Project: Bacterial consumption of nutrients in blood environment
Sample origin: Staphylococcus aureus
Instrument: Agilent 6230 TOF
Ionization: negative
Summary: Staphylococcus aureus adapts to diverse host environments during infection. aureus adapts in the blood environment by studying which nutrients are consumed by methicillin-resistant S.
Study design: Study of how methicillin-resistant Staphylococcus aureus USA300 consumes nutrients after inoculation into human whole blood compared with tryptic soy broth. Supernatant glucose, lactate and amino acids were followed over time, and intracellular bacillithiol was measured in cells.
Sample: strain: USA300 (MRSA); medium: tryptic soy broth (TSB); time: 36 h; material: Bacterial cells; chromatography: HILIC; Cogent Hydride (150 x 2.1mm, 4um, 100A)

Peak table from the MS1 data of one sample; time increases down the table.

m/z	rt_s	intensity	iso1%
363.122	240	7.9e3	-
566.165	240	7.4e3	-
356.136	240	7.1e3	-
272.069	240	7.0e3	-
567.272	240	7.0e3	-
541.245	241	1.6e4	-
338.128	241	1.0e4	-
288.117	241	9.3e3	-
530.246	241	9.0e3	-
503.246	241	9.0e3	-
579.216	241	7.8e3	-
600.277	241	7.2e3	-
568.289	241	6.1e3	-
408.168	242	1.4e4	-
319.118	242	1.0e4	-
558.282	242	8.0e3	-
147.029	242	7.5e3	-
434.162	242	6.7e3	-
292.109	243	9.7e3	-
204.972	243	7.7e3	-
711.263	243	7.6e3	-
499.188	244	4.7e4	28
464.214	244	3.7e4	-
287.120	244	3.6e4	-
337.146	244	2.6e4	-
243.059	244	1.7e4	-
174.027	244	1.1e4	-
332.087	244	1.1e4	-
291.097	244	9.1e3	-
751.419	244	8.9e3	-
332.146	244	7.8e3	-
557.262	244	7.4e3	-
218.037	245	3.6e4	-
329.151	245	2.9e4	-
413.206	245	2.0e4	-
269.054	245	1.5e4	-
360.165	245	1.5e4	-
260.121	245	1.2e4	-
244.037	246	1.3e4	-
226.067	246	1.2e4	-
536.270	246	1.1e4	-
589.287	246	1.0e4	-
305.080	247	3.9e4	-
241.092	247	3.0e4	-
280.070	247	2.9e4	-
342.164	247	1.4e4	-
414.188	247	1.2e4	-
375.098	247	9.9e3	-
347.138	247	9.6e3	-
1021.584	247	9.1e3	-
400.238	247	7.2e3	-
795.225	247	7.1e3	-
562.284	247	6.9e3	-
426.244	248	4.2e4	-
175.008	248	3.7e4	-
384.150	248	1.8e4	-
252.035	248	1.6e4	-
294.066	248	1.2e4	-
236.075	248	1.1e4	-
595.292	248	8.0e3	-
783.899	248	7.1e3	-
773.245	249	1.4e4	44
211.031	249	8.9e3	-
782.895	249	8.8e3	147
376.028	249	8.2e3	-
602.295	249	7.9e3	-
274.129	249	7.0e3	-
449.243	250	4.5e4	-
261.085	250	2.3e4	-
407.168	250	1.8e4	-
197.996	250	1.7e4	-
468.212	250	1.7e4	-
511.131	250	1.7e4	-
538.234	250	1.6e4	-
450.239	250	1.3e4	-
424.174	250	1.3e4	-
162.022	250	9.9e3	-
438.207	250	9.7e3	-
104.953	250	7.9e3	-
432.197	250	6.3e3	-
619.312	250	5.8e3	-
263.998	251	2.5e4	-
521.231	251	2.0e4	-
275.098	251	2.0e4	-
93.042	251	1.3e4	-
294.070	251	1.0e4	-
490.263	252	1.8e4	-
486.251	252	1.8e4	-
264.934	252	1.1e4	-
281.087	252	1.0e4	-
232.942	252	9.0e3	-
577.318	252	7.5e3	-
111.864	252	7.5e3	-
548.280	252	7.5e3	-
864.436	253	3.4e4	-
529.249	253	2.6e4	-
417.120	253	2.5e4	-
139.014	253	2.4e4	-
315.147	253	2.1e4	-
357.104	253	2.0e4	-
263.096	253	1.7e4	-
604.248	253	1.6e4	-
128.034	253	1.5e4	-
392.182	253	1.2e4	-
269.135	253	1.1e4	-
783.475	253	1.1e4	-
832.460	253	9.6e3	-
103.001	253	9.2e3	-
508.238	253	8.6e3	-
210.069	253	8.0e3	-
548.285	253	8.0e3	-
899.414	253	7.2e3	-
563.305	253	6.8e3	-
475.154	254	3.8e4	32
102.956	254	2.2e4	-
367.158	254	2.1e4	-
487.232	254	1.5e4	-
194.934	254	1.3e4	-
175.982	254	1.3e4	-
530.233	254	1.3e4	-
508.228	254	9.4e3	-
264.996	254	8.2e3	-
538.357	255	3.6e4	-
331.153	255	2.7e4	-
375.090	255	1.2e4	-
241.046	255	1.1e4	-
405.114	255	1.1e4	-
543.255	255	8.9e3	-
655.318	255	7.3e3	-
397.147	255	7.2e3	-
570.267	255	6.7e3	-
518.232	255	6.5e3	-
426.255	256	3.8e4	-
603.265	256	3.1e4	-
378.173	256	3.0e4	-
166.017	256	3.0e4	-
243.132	256	2.1e4	-
469.210	256	2.0e4	-
322.121	256	1.9e4	-
291.100	256	1.9e4	-
430.158	256	1.8e4	-
166.061	256	1.8e4	-
511.289	256	1.8e4	-
202.044	256	1.7e4	-
170.943	256	1.7e4	-
400.158	256	1.5e4	-
519.221	256	1.5e4	-
610.293	256	1.4e4	-
865.436	256	1.4e4	-
556.297	256	1.3e4	-
300.041	256	1.2e4	-
321.110	256	1.1e4	-
182.035	256	1.1e4	-
576.309	256	1.0e4	-
737.444	256	9.9e3	-
688.309	256	9.8e3	-
338.123	256	9.2e3	-
381.124	256	9.1e3	-
550.283	256	8.0e3	-
119.035	257	4.2e4	-
477.255	257	3.3e4	-
350.125	257	3.3e4	-
574.328	257	3.3e4	-
513.239	257	2.1e4	-
239.057	257	1.7e4	-
782.458	257	1.7e4	-
515.237	257	1.4e4	-
522.247	257	1.2e4	-
414.201	257	1.1e4	-
440.291	257	1.1e4	-
597.284	257	1.1e4	-
498.262	257	1.0e4	-
736.452	257	9.7e3	-
503.251	257	9.7e3	-
516.235	257	7.8e3	-
559.245	257	7.8e3	-
671.370	257	7.6e3	-
235.039	257	7.6e3	-
831.459	257	7.3e3	-
638.312	257	6.9e3	-
444.178	258	3.8e4	-
466.140	258	2.4e4	-
301.139	258	2.3e4	-
483.208	258	1.8e4	-
711.330	258	1.7e4	52
317.128	258	1.5e4	-
354.139	258	1.5e4	-
573.309	258	1.4e4	-
746.407	258	1.2e4	54
197.961	258	1.2e4	-
468.137	258	1.2e4	-
300.044	258	1.1e4	-
201.047	258	9.3e3	-
557.268	258	8.0e3	-
171.064	258	7.0e3	-
130.956	259	4.9e4	-
482.157	259	4.3e4	-
465.240	259	4.3e4	-
330.164	259	4.2e4	-
116.927	259	4.0e4	-
437.230	259	3.8e4	-
287.142	259	3.3e4	-
390.132	259	3.1e4	-
511.233	259	2.9e4	-
652.330	259	2.6e4	44
436.229	259	2.5e4	-
146.964	259	2.3e4	-
164.070	259	2.3e4	-
456.222	259	2.3e4	-
428.177	259	2.3e4	-
416.145	259	2.0e4	-
458.256	259	1.9e4	-
459.234	259	1.9e4	-
94.924	259	1.8e4	-
466.250	259	1.6e4	-
594.288	259	1.5e4	-
502.262	259	1.5e4	-
373.123	259	1.5e4	-
430.230	259	1.5e4	-
539.353	259	1.5e4	-
575.320	259	1.3e4	-
618.308	259	1.3e4	-
359.106	259	1.2e4	-
542.293	259	1.2e4	-
306.021	259	1.2e4	-
346.149	259	1.2e4	-
537.283	259	1.1e4	-
534.283	259	1.1e4	-
387.178	259	1.1e4	-
512.249	259	1.1e4	-
510.243	259	1.0e4	-
880.441	259	1.0e4	-
517.201	259	1.0e4	-
656.295	259	1.0e4	-
386.164	259	9.7e3	-
492.235	259	9.1e3	-
580.277	259	9.1e3	-
398.159	259	9.0e3	-
566.279	259	8.7e3	-
622.292	259	8.3e3	-
147.028	259	8.2e3	-
238.930	259	8.0e3	-
504.246	259	7.9e3	-
296.097	259	7.6e3	-
371.120	259	7.6e3	-
181.019	259	7.1e3	-
561.277	259	7.0e3	-
208.933	260	4.2e4	-
439.285	260	3.7e4	-
481.240	260	2.8e4	-
370.092	260	2.8e4	-
119.946	260	2.4e4	-
405.195	260	2.2e4	-
316.148	260	2.1e4	-
146.028	260	2.0e4	-
649.512	260	1.9e4	42
334.114	260	1.8e4	-
735.451	260	1.6e4	-
352.130	260	1.6e4	-
624.302	260	1.6e4	60
267.091	260	1.5e4	-
654.311	260	1.5e4	-
604.260	260	1.5e4	-
578.296	260	1.2e4	-
65.999	260	1.1e4	-
164.011	260	1.1e4	-
547.228	260	1.1e4	-
279.992	260	1.0e4	-
558.292	260	9.8e3	-
460.180	260	9.4e3	-
121.943	260	9.1e3	-
589.285	260	8.9e3	-
535.242	260	7.8e3	-
677.543	260	7.4e3	-
630.295	260	7.3e3	-
679.370	260	6.8e3	-
178.026	261	4.9e4	-
142.049	261	4.0e4	-
92.927	261	2.7e4	-
376.188	261	2.5e4	-
368.174	261	2.3e4	-
180.063	261	2.1e4	-
427.205	261	1.9e4	-
380.163	261	1.5e4	-
176.091	261	8.4e3	-
611.292	261	7.4e3	-
531.242	262	4.0e4	38
230.011	262	4.0e4	-
426.178	262	3.9e4	-
596.286	262	2.8e4	-
256.045	262	2.7e4	-
521.235	262	2.6e4	-
436.232	262	2.6e4	-
413.233	262	2.5e4	-
261.080	262	2.3e4	-
303.148	262	2.3e4	-
458.263	262	2.1e4	-
441.196	262	2.0e4	-
180.025	262	1.8e4	-
302.087	262	1.8e4	-
293.106	262	1.7e4	-
315.139	262	1.6e4	-
337.124	262	1.5e4	-
311.107	262	1.5e4	-
598.288	262	1.4e4	-
416.211	262	1.3e4	-
734.386	262	1.1e4	-
611.195	262	1.1e4	-
547.230	262	1.1e4	-
575.317	262	1.1e4	-
292.118	262	1.0e4	-
533.230	262	1.0e4	-
192.939	262	1.0e4	-
438.213	262	1.0e4	-
203.057	262	9.7e3	-
268.900	262	8.9e3	-
600.284	262	8.6e3	-
431.191	262	7.6e3	-
272.071	262	7.0e3	-
640.305	262	6.9e3	-
265.094	263	3.8e4	-
319.121	263	3.3e4	-
287.132	263	3.0e4	-
317.135	263	2.6e4	-
140.985	263	2.0e4	-
514.280	263	1.3e4	-
411.119	263	1.1e4	-
564.305	263	9.7e3	-
587.281	263	9.5e3	-
398.168	263	9.4e3	-
293.168	263	9.3e3	-
580.282	263	8.5e3	-
194.925	263	8.3e3	-
313.094	263	8.1e3	-
230.118	263	8.0e3	-
569.240	263	7.8e3	-
177.064	263	6.9e3	-
327.115	264	4.5e4	-
208.970	264	4.2e4	-
300.154	264	2.3e4	-
476.262	264	2.0e4	-
197.966	264	1.2e4	-
286.947	264	8.4e3	-
968.007	264	8.2e3	-
335.097	264	8.0e3	-
591.293	264	7.9e3	-
371.126	264	7.5e3	-
549.256	264	6.7e3	-
309.117	265	3.4e4	-
478.216	265	2.5e4	-
396.166	265	1.7e4	-
622.300	265	9.2e3	-
231.014	265	9.1e3	-
385.142	265	8.3e3	-
270.090	265	7.6e3	-
496.218	265	7.1e3	-
565.302	265	6.5e3	-
93.007	266	4.7e4	-
132.945	266	3.9e4	-
351.092	266	2.4e4	-
291.090	266	2.4e4	-
363.119	266	1.8e4	-
642.280	266	1.2e4	-
130.086	266	1.2e4	-
365.164	267	3.5e4	-
414.193	267	9.8e3	-
310.096	267	9.1e3	-
226.069	267	8.8e3	-
255.057	267	8.7e3	-
571.251	267	7.8e3	-
546.274	267	7.6e3	-
683.310	267	7.6e3	-
288.114	267	6.3e3	-
273.142	268	3.0e4	-
376.165	268	1.7e4	-
248.050	268	1.4e4	-
506.257	268	1.2e4	-
536.202	268	1.1e4	-
539.141	268	1.1e4	-
305.102	268	8.4e3	-
230.114	268	8.3e3	-
580.276	268	7.3e3	-
599.288	268	7.0e3	-
306.918	268	6.4e3	-
328.184	269	4.5e4	-
521.222	269	1.9e4	-
342.159	269	1.5e4	-
747.236	269	1.1e4	-
800.435	269	1.0e4	59
220.084	269	1.0e4	-
889.413	269	6.9e3	-
449.060	270	2.9e4	-
451.060	270	1.9e4	-
423.210	270	1.9e4	-
256.070	270	1.5e4	-
520.268	270	1.3e4	-
684.320	270	1.2e4	-
331.151	270	1.0e4	-
616.258	270	8.6e3	-
398.178	270	7.0e3	-
